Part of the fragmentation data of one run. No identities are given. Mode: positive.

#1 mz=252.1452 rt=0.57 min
mz	85.0633	123.0651	135.0516	150.0777	151.0802	151.1297	152.0559	162.0841	188.0811	207.0266	219.0006	234.1341	238.0352	252.1463
Intensity	5	10	14	100	5	3	19	7	3	3	3	8	3	98

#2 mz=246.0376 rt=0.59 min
mz	84.0427	86.0968	114.9660	130.0477	141.0511	155.9797	167.0465	174.9796	184.0406	201.1313	204.1404	207.1360	236.0166	246.0352
Intensity	13	12	12	11	10	12	10	11	13	11	11	16	9	100

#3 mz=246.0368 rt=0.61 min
mz	85.0264	86.0592	86.0951	116.0508	130.0458	154.0876	155.0485	158.0925	201.1285	205.9923	216.9940	218.9844	228.1323	246.0357
Intensity	10	9	15	12	10	10	9	11	9	11	10	11	17	100

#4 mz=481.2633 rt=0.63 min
mz	107.0680	172.9416	231.1231	250.1134	256.0823	360.2737	363.1306	372.1833	396.1916	408.1055	408.2318	419.4798	446.1443	481.2637
Intensity	1	1	1	1	1	2	2	2	2	2	1	1	2	100

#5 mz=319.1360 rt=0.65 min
mz	130.0460	148.0750	163.0055	180.0862	182.8555	185.0137	198.1370	243.1225	255.2347	258.1177	272.1858	285.1533	301.1591	319.1365
Intensity	3	4	3	4	4	4	4	3	3	3	4	3	4	100

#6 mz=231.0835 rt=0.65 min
mz	81.0651	85.9765	100.0760	125.0749	138.0971	146.9602	156.0770	175.0508	184.1211	185.0701	193.0650	196.0609	200.0188	231.0819
Intensity	10	8	13	12	9	7	10	9	18	8	9	11	11	100

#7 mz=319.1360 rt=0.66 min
mz	111.0707	145.0347	187.1469	193.1286	214.0189	228.1481	230.8755	258.1572	273.1438	292.0444	300.1046	304.7267	317.1458	319.1343
Intensity	4	4	6	4	4	4	4	4	4	6	4	4	6	100

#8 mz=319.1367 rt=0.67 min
mz	95.0832	133.0452	134.0582	149.0819	158.0788	185.0816	188.0009	194.1093	203.0668	221.1482	259.1490	293.8970	299.1489	319.1366
Intensity	5	5	5	5	4	6	4	4	4	4	4	4	4	100

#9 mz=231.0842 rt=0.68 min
mz	84.0743	86.0949	100.0734	128.1028	129.9537	130.0872	145.9804	159.1068	179.0471	195.0775	201.0949	203.0767	213.1637	231.0842
Intensity	7	5	7	6	7	8	3	6	7	3	6	5	12	100

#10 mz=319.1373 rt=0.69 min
mz	105.0667	151.0076	193.0230	200.0658	204.0096	213.8756	227.2065	227.2802	257.0578	261.1267	261.1429	310.0854	317.2084	319.1357
Intensity	3	3	3	3	3	3	3	3	3	2	3	2	2	100

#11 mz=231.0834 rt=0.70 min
mz	100.0734	114.0907	125.0697	132.1040	141.0803	172.9699	185.0916	188.9666	189.0614	196.0189	198.0478	213.1565	231.0819
Intensity	6	5	6	4	6	8	4	6	8	10	7	4	100

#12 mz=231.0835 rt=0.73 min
mz	84.0797	86.0924	100.0741	112.0388	127.0891	133.0577	159.0264	163.0296	168.0607	179.0384	184.1030	184.1263	207.0541	231.0846
Intensity	3	4	5	3	5	3	3	4	4	3	4	3	3	100

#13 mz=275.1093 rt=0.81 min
mz	87.0413	112.9500	126.0882	143.0726	155.0407	162.9955	163.0867	165.0117	175.1205	193.1167	195.9826	203.0965	217.1053	275.1085
Intensity	18	19	15	16	15	23	20	15	16	15	23	22	24	100

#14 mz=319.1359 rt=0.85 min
mz	127.9988	130.0479	142.9369	170.0537	182.0929	207.1014	209.9818	225.1206	234.0408	255.2338	257.0120	257.1007	301.1416	319.1379
Intensity	4	5	6	5	4	4	5	8	4	9	4	5	5	100

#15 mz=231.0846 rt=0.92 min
mz	86.0965	98.1034	140.9779	144.1354	148.9854	163.0242	184.1177	184.9823	186.0160	196.0615	209.1087	213.1980	214.0043	231.0827
Intensity	24	13	13	13	9	9	14	23	13	9	13	10	11	100

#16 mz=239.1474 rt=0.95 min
mz	87.0426	89.0583	132.1032	133.0863	136.0286	136.0625	159.0610	174.9834	178.1194	193.0963	193.1954	194.1154	210.9203	211.9385
Intensity	16	17	19	27	22	100	17	15	17	16	13	10	8	11

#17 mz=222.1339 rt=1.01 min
mz	121.0268	128.9443	136.0598	154.0550	161.0159	165.0558	180.0988	185.1147	188.1240	197.1287	204.0288	204.1220	205.0736	222.1344
Intensity	9	16	65	9	10	22	10	14	17	10	16	14	14	100

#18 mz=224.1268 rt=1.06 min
mz	83.0838	93.0660	95.0785	108.9686	119.0400	121.0279	136.0613	139.0055	159.9661	165.0545	179.1250	188.1211	207.1397	224.1281
Intensity	12	11	13	12	11	100	20	13	12	89	19	12	12	60

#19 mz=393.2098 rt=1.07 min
mz	81.0733	86.0915	149.0215	167.0347	179.0338	207.0890	227.2091	241.0453	256.0994	279.9258	305.1190	357.2253	391.2146	393.2110
Intensity	8	7	10	11	6	6	6	6	6	7	10	7	8	100

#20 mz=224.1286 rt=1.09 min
mz	91.0581	121.0278	133.9899	137.0102	165.0549	165.9125	169.0320	180.1311	188.1293	190.9993	207.0337	209.0102	216.9604	224.1279
Intensity	15	54	10	11	100	14	11	13	14	26	23	17	12	42

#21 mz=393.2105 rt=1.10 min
mz	145.0569	148.0612	149.0223	161.0034	193.1638	199.0058	241.0503	247.2292	304.8823	307.0800	347.1795	359.2654	372.1173	393.2082
Intensity	16	16	45	14	22	13	14	16	19	16	36	37	18	100

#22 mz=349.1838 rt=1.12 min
mz	128.0738	192.0681	199.1703	217.1223	227.2025	228.9585	230.1482	265.8338	284.0166	291.9786	303.1919	309.1353	347.1664	349.1844
Intensity	8	8	19	9	13	8	7	9	7	8	8	8	11	100

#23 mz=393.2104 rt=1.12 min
mz	110.0271	116.9025	124.0516	149.0228	166.0869	183.2262	211.0674	218.1217	268.1062	281.1177	347.1927	369.9998	381.9890	393.2108
Intensity	14	12	12	38	12	14	11	12	14	12	15	13	17	100

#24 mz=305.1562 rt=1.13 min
mz	86.0974	109.0988	130.0607	132.0809	159.1150	160.1181	160.9916	200.1752	217.0114	227.1978	263.9037	281.8969	303.1510	305.1591
Intensity	5	5	6	5	6	5	6	5	5	6	9	6	10	100

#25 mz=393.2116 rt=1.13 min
mz	121.1024	143.0135	183.0667	199.1674	235.1445	255.0513	271.1320	299.1183	323.2218	340.0973	347.1836	365.1994	381.1189	393.2079
Intensity	7	7	8	8	8	7	7	11	8	9	22	8	8	100

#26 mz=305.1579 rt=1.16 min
mz	107.0871	146.0938	156.0768	172.0439	193.0256	195.0141	205.1117	238.9814	244.1685	270.9302	276.0148	277.0220	287.1552	305.1578
Intensity	10	10	12	8	8	8	10	10	9	11	9	10	8	100

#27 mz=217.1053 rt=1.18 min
mz	84.9618	114.0652	119.0046	131.9732	133.9380	144.0841	153.9628	155.0383	165.9996	175.1829	208.0235	214.0478	217.1028
Intensity	7	8	11	5	9	16	4	5	10	5	9	7	100

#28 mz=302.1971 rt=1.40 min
mz	79.0512	89.0583	125.0414	133.0831	145.0172	161.1313	172.1508	188.0851	236.0268	241.1530	259.0174	283.1820	300.0983	302.1956
Intensity	16	14	21	23	16	17	16	14	13	16	15	16	15	100

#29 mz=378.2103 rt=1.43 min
mz	140.0680	188.1306	190.9631	227.1935	244.1212	333.1590	335.1707	336.1692	337.1799	350.9179	353.1968	354.1881	355.1896	356.1943
Intensity	18	24	16	17	17	27	71	24	20	20	35	20	100	58

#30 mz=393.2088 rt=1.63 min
mz	149.0226	150.0169	166.0732	190.0502	199.9294	223.1029	228.9093	274.0843	325.2016	342.9957	345.1913	347.1880	391.1914	393.2139
Intensity	36	14	22	15	15	14	14	16	18	16	18	26	18	100

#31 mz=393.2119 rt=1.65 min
mz	95.0830	149.0226	156.0560	169.1143	219.1224	236.7720	238.0573	243.9238	295.0983	317.1771	347.1931	354.1769	369.2482	393.2077
Intensity	22	65	21	16	15	15	17	15	21	15	26	17	15	100

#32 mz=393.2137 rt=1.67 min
mz	149.0017	149.0206	167.0289	172.9907	183.0365	207.0824	214.0434	234.1123	327.1748	329.1793	339.2202	359.2658	365.1903	393.2096
Intensity	14	16	12	9	9	14	13	12	20	12	11	9	9	100

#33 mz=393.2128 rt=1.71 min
mz	99.9855	130.0868	159.0141	167.0275	170.9832	192.9401	197.0267	205.0122	273.0864	277.0959	287.1216	329.1767	365.1927	393.2089
Intensity	12	14	12	13	20	16	12	18	14	44	12	14	14	100

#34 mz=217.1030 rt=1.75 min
mz	111.0788	121.0255	176.9328	181.1171	186.9792	194.9955	217.1021
Intensity	11	13	7	10	18	18	100

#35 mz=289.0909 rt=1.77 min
mz	84.9528	113.0667	115.0577	130.0854	149.9735	153.1605	173.0722	196.9897	214.9212	224.2154	227.2067	264.9060	273.1268	289.0868
Intensity	7	8	11	13	7	7	8	10	5	10	11	7	9	100

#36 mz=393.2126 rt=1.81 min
mz	149.0239	153.0298	166.9809	211.1404	221.1282	235.0916	257.0876	297.1199	318.8181	337.2015	348.1884	365.2024	366.2113	393.2072
Intensity	56	15	12	11	11	11	11	19	12	15	12	16	19	100

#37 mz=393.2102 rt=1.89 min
mz	130.9931	149.0208	166.0028	183.0271	193.0128	227.1392	258.0608	274.0436	287.1671	287.9243	339.2348	347.1894	390.8286	393.2094
Intensity	12	37	12	18	10	13	11	15	18	12	15	26	11	100

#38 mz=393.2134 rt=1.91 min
mz	149.0192	185.0589	198.1080	228.2017	278.0822	288.9187	311.0276	329.1726	347.1798	354.9197	369.0858	371.1896	391.1124	391.1880
Intensity	54	39	32	42	44	47	55	96	100	33	42	36	51	39

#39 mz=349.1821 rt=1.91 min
mz	101.0050	102.0951	177.1668	188.0894	212.0210	218.8569	239.2299	275.9830	283.1991	287.7417	291.2257	315.0742	332.2219	349.1825
Intensity	11	16	12	11	8	14	8	6	11	18	14	12	11	100

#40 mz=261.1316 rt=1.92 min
mz	166.0826	176.1206	189.9524	191.9390	208.1003	227.9632	230.0794	232.2646	244.1673	254.9580	261.1283
Intensity	13	11	9	5	8	8	8	3	8	6	100

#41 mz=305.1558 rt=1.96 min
mz	97.1004	131.0667	170.0784	187.1440	195.0625	198.8980	202.8583	245.8880	262.8954	264.9017	282.8983	287.0674	303.1481	305.1591
Intensity	7	8	7	8	6	7	8	6	6	8	6	13	14	100

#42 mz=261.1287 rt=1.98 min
mz	102.0891	153.1248	155.0032	167.0520	168.9972	174.9829	193.0027	220.0525	252.0240	261.1326
Intensity	14	4	12	11	14	5	9	11	12	100

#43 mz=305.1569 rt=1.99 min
mz	89.0584	119.0866	156.0773	172.9519	222.9217	224.8732	251.0521	257.1799	279.1210	298.2246	301.1629	303.1358	303.2028	305.1581
Intensity	13	20	21	14	19	14	14	15	18	15	14	14	14	100

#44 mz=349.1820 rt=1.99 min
mz	87.0662	130.8858	135.9811	200.1519	209.1154	233.0753	275.0919	287.1117	288.0030	307.2489	329.0577	333.0020	341.9886	349.1843
Intensity	7	9	7	8	7	6	7	7	7	6	10	6	7	100

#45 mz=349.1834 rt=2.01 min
mz	109.1031	115.9773	140.0182	175.0892	185.0692	203.0599	209.1198	211.1384	237.0304	295.9046	320.8910	341.2486	347.2526	349.1852
Intensity	12	9	11	9	13	10	9	11	10	8	9	13	9	100

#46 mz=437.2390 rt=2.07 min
mz	133.9693	232.0855	236.1019	239.0423	292.8945	299.9966	321.2432	329.1805	331.2274	347.1758	357.2132	359.1286	365.2004	434.9878
Intensity	73	69	69	67	59	67	75	76	75	76	76	67	100	75

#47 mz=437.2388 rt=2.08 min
mz	111.0436	113.9652	213.0371	241.0365	301.0362	329.0196	370.2075	379.2257	384.1941	409.2247	409.7945	418.1563	421.3125	437.2355
Intensity	8	5	6	6	6	6	6	5	7	6	7	6	6	100

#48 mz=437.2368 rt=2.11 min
mz	132.9707	162.9976	177.1102	184.0589	221.0716	221.1341	243.0579	260.9739	334.0947	375.0190	376.1011	413.1051	419.2182	437.2369
Intensity	7	6	5	7	7	9	9	9	5	6	5	6	6	100

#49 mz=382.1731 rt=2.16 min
mz	81.0304	136.0605	137.0554	147.1102	161.1322	170.0923	179.1810	202.1147	235.0918	238.1266	251.0519	269.1143	321.1715	382.1713
Intensity	10	100	10	9	9	13	11	10	9	27	9	9	18	81

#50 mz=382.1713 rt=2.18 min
mz	136.0601	147.0125	153.0239	220.0508	238.1250	283.1015	331.2119	332.1609	339.2278	364.1708	365.1607	380.1183	380.1685	382.1702
Intensity	16	7	7	6	9	7	11	7	11	8	8	7	11	100

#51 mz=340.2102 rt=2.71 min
mz	80.0543	87.0446	89.0585	90.0631	102.0673	107.0681	111.0710	124.0796	131.0708	133.0851	134.0910	155.0997	177.1115	221.1391
Intensity	24	5	100	5	27	6	6	12	4	63	5	8	24	5

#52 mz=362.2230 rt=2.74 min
mz	80.0544	87.0425	89.0587	90.0612	102.0664	124.0803	133.0859	155.0992	177.1119	185.1105	257.1294	283.1046	301.1228	333.1461
Intensity	16	7	100	9	12	30	71	7	26	5	7	5	5	7

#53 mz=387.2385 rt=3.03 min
mz	95.0864	119.0889	123.0828	131.0859	133.0999	185.1315	187.1098	192.0237	299.1996	333.2178	341.1404	352.2368	385.1752	387.2367
Intensity	14	13	11	12	23	16	17	13	15	21	12	14	16	100

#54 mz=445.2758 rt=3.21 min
mz	131.0850	149.0232	193.0491	194.0563	237.0752	297.0321	341.0652	359.0761	385.0907	386.0920	429.1183	429.2951	443.2416	445.2770
Intensity	8	63	93	10	100	8	22	11	42	9	41	7	8	76

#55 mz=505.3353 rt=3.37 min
mz	89.0570	117.0702	124.0831	135.1169	137.0582	150.0938	161.1331	255.2071	273.2202	415.2864	444.3129	445.3161	503.3238	505.3354
Intensity	2	2	2	2	2	2	7	4	8	4	27	7	4	100

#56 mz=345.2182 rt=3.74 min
mz	97.0684	131.0827	146.0547	184.0779	188.0931	205.1231	207.0753	216.0682	276.1188	284.2026	285.1971	328.1907	343.2134	345.2169
Intensity	19	14	14	36	21	16	24	15	14	17	34	14	29	100

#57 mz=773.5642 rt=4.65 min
mz	89.0588	99.0815	117.0901	133.0847	143.0851	175.1331	233.1749	234.1754	291.2184	401.1682	419.1721	727.3757	771.3784	771.4552
Intensity	8	8	100	8	5	52	30	8	13	5	12	6	6	12

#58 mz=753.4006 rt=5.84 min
mz	89.0585	131.0852	133.0864	133.0990	453.2971	513.3196	573.3405	631.3878	633.3637	634.3616	693.3810	751.4252	751.5171	753.4019
Intensity	2	2	4	4	4	7	7	2	8	4	4	14	100	53

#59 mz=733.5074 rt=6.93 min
mz	95.0846	121.1002	177.1091	184.0724	237.0739	297.2791	298.2812	370.3569	463.2542	495.3459	591.5266	615.3884	730.5647	733.5083
Intensity	2	2	1	3	1	3	3	1	2	2	2	2	2	100

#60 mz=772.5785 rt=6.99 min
mz	89.0591	133.0846	177.1116	283.2656	297.2793	298.2847	311.2948	507.2790	755.5503	756.5585	772.5789
Intensity	5	7	4	3	100	21	4	2	8	3	25

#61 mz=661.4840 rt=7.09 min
mz	101.0576	109.0998	133.0857	343.3429	485.3648	545.3846	585.3996	658.4684	659.4352	661.4861
Intensity	2	1	2	1	1	1	1	2	53	100

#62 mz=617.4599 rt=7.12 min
mz	311.2943	315.3036	375.3216	615.3250	615.4086	617.4595
Intensity	6	4	2	2	92	100

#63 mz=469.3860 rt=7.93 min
mz	85.0980	98.9836	121.1016	157.1020	161.1383	311.2974	466.3606	466.4353	467.2619	467.3350	469.3866
Intensity	1	1	1	1	1	1	1	1	1	20	100

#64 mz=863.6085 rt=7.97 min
mz	89.0577	117.0891	133.0829	175.1356	177.1119	283.2648	339.3244	340.3286	341.3331	551.3023	859.6538	860.6516	861.5866	863.6072
Intensity	2	1	1	1	1	2	5	6	2	2	3	2	1	100

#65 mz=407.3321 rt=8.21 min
mz	95.0838	98.9836	107.0872	109.1000	116.9941	135.1193	137.1339	147.1235	161.1308	163.0574	239.1223	387.3048	405.3175	407.3313
Intensity	7	100	5	15	10	5	9	4	4	4	4	4	27	54

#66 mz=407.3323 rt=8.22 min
mz	79.0520	95.0833	98.9834	100.9875	109.1009	116.9932	123.1186	135.1179	149.1353	184.0719	189.1685	203.1727	405.3152	407.3358
Intensity	8	8	100	5	11	9	5	6	7	5	5	5	27	60

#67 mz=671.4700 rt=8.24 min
mz	81.0709	135.1194	137.1348	163.1527	177.1145	255.2382	283.2634	299.2603	300.2549	309.2706	311.2957	358.2870	371.3683	671.4707
Intensity	7	6	6	7	7	7	7	10	8	6	11	6	8	100

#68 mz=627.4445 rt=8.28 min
mz	83.0831	89.0579	117.0909	133.0845	155.0987	163.1461	262.2654	283.2659	312.3029	313.3038	510.3846	566.0115	625.4681	627.4445
Intensity	2	2	2	3	2	2	2	2	2	2	2	2	4	100

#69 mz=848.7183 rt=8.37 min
mz	98.9843	101.0602	117.0913	175.1329	283.2635	284.2674	311.2953	312.2996	410.3534	411.3657	727.5156	845.5970	846.6104	848.7183
Intensity	15	7	8	6	100	28	99	21	8	20	8	12	8	52

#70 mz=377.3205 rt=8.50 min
mz	81.0680	125.1336	143.0864	145.1033	179.0916	183.1218	185.1361	197.1346	237.1639	251.1805	253.1950	283.2327	375.2737	377.3201
Intensity	13	25	15	17	15	15	21	14	16	18	32	14	15	100

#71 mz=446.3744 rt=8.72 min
mz	83.0838	97.0991	139.0764	161.0610	164.0847	165.0911	175.0743	189.0929	203.1081	204.1110	217.1234	428.3642	429.3713	446.3681
Intensity	15	13	28	15	15	31	14	16	33	15	12	100	24	15

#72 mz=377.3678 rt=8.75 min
mz	81.0776	125.1504	141.0871	142.0945	157.1224	158.1240	159.1370	165.0920	169.1275	183.1400	199.1754	225.1904	252.2187	377.3667
Intensity	21	20	13	20	17	19	18	16	12	22	17	18	14	100

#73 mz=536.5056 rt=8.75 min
mz	81.0779	105.0828	119.0996	121.1153	145.1185	147.1353	157.1204	159.1367	171.1373	177.1861	197.1581	444.4310	445.4334	536.5052
Intensity	29	24	52	41	33	26	22	23	22	32	21	100	30	65

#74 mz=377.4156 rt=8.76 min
mz	81.0893	83.1049	125.1610	142.1115	157.1386	159.1542	211.1980	227.2590	235.2121	237.2222	251.2465	252.2550	253.2549	377.4169
Intensity	32	32	21	12	61	9	9	8	9	15	20	16	9	100

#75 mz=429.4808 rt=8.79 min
mz	97.1251	119.1157	137.1301	149.1330	163.1526	165.1318	166.1340	167.1138	177.1337	191.1538	401.4428	427.4631	427.5076	429.4797
Intensity	5	7	13	9	13	100	8	6	9	11	6	8	16	76

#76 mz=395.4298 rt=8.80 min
mz	81.0897	83.1063	107.0746	107.1051	117.0971	157.1354	195.1778	198.1382	253.2581	269.2706	311.3512	393.3093	393.4482	395.4296
Intensity	11	4	4	4	4	4	4	4	4	5	4	15	9	100

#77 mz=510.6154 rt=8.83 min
mz	82.0847	93.0928	95.1066	137.1726	177.0067	236.2962	237.2986	254.3124	282.3475	283.3555	474.5792	492.6013
Intensity	7	3	4	2	3	100	9	12	6	3	6	36

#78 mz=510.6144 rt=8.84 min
mz	81.0900	82.0854	85.0854	99.0055	123.1479	226.2800	236.2970	237.3001	254.3098	255.3192	282.3519	309.3404	492.6021	493.5984
Intensity	8	9	4	5	8	4	100	21	22	5	13	5	30	17

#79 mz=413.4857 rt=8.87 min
mz	81.0897	97.1252	107.1106	121.0918	139.1826	161.1336	171.1621	247.1918	249.9662	272.2743	279.2619	411.4225	411.4647	413.4812
Intensity	6	12	5	7	6	5	5	5	5	5	5	7	77	100

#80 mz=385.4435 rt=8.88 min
mz	81.0886	83.0694	95.1101	97.0882	109.0915	121.1342	123.1113	133.1343	159.1541	177.1740	199.1987	273.2867	367.4243	385.4432
Intensity	9	4	7	39	22	4	7	4	6	4	3	5	4	100

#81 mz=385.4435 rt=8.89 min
mz	79.0735	81.0893	83.0688	95.1095	97.0883	107.1109	109.0911	110.0939	123.1097	123.1471	145.1381	173.1771	367.4270	385.4431
Intensity	2	2	2	1	26	1	30	2	4	2	1	1	6	100

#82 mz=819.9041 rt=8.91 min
mz	97.0885	99.0078	109.0915	117.0238	123.1125	267.2376	283.3342	297.3157	385.4432	386.4471	387.4469	435.4685	436.4771	817.8221
Intensity	9	56	12	7	4	15	5	5	100	26	3	28	7	5

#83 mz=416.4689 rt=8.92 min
mz	122.1023	123.1110	150.1043	151.1129	152.1188	165.1324	177.1348	191.1549	192.1562	205.1727	414.4853	416.4684
Intensity	3	5	16	100	11	2	13	17	3	5	2	95

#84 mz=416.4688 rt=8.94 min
mz	122.1025	123.1109	135.1138	149.1322	150.1045	151.1124	152.1181	164.1240	165.1319	177.1349	191.1536	205.1734	414.4865	416.4685
Intensity	2	4	2	1	6	59	6	1	2	5	11	5	2	100

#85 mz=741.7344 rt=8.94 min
mz	87.0635	89.0786	117.1220	199.2150	200.2230	227.2563	283.3350	284.3353	311.3687	312.3750	603.6880	737.7824	738.8179	741.7325
Intensity	1	2	2	3	3	1	4	2	6	2	2	3	2	100

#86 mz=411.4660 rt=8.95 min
mz	79.0742	83.1049	87.0472	95.1080	97.0867	97.1249	109.0907	149.1707	151.1124	271.2801	299.3149	313.3349	409.4547	411.4661
Intensity	7	11	6	6	25	15	18	6	12	5	7	6	11	100

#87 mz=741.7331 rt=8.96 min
mz	101.0880	115.1008	156.1436	166.1358	175.1711	177.1617	283.3395	311.3723	312.3700	483.5082	737.7238	738.7814	738.8222	741.7355
Intensity	2	2	3	2	3	3	4	17	3	2	2	3	4	100

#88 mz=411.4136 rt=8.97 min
mz	81.0809	97.0792	97.1110	109.0810	121.0809	123.0942	137.1482	177.1107	177.1463	205.2224	214.1571	341.3257	409.3973	411.4131
Intensity	10	13	13	14	11	18	10	16	12	10	10	11	32	100

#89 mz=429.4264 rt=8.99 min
mz	83.0936	121.1149	149.1148	151.0943	163.1325	165.1120	177.1131	191.1283	205.1508	219.1613	303.2740	427.3526	427.4483	429.4267
Intensity	6	7	10	7	13	92	12	9	14	6	9	8	36	100

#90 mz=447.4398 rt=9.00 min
mz	83.0974	98.9958	107.0983	135.0982	139.0934	151.0934	163.0949	165.1114	181.1073	205.1458	233.1828	429.4247	430.4303	447.4361
Intensity	7	16	8	50	12	6	20	100	7	6	8	64	10	50

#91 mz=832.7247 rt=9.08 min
mz	283.2643	285.2748	309.2778	311.2957	312.2982	828.6512	829.6531	830.6598	832.7206
Intensity	11	2	9	9	5	100	34	6	47

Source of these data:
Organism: Homo sapiens
Instrument: maXis
Material: feces (swab extract)
Extract: 90% ethanol
Dataset: AMG 500 09202016
MassIVE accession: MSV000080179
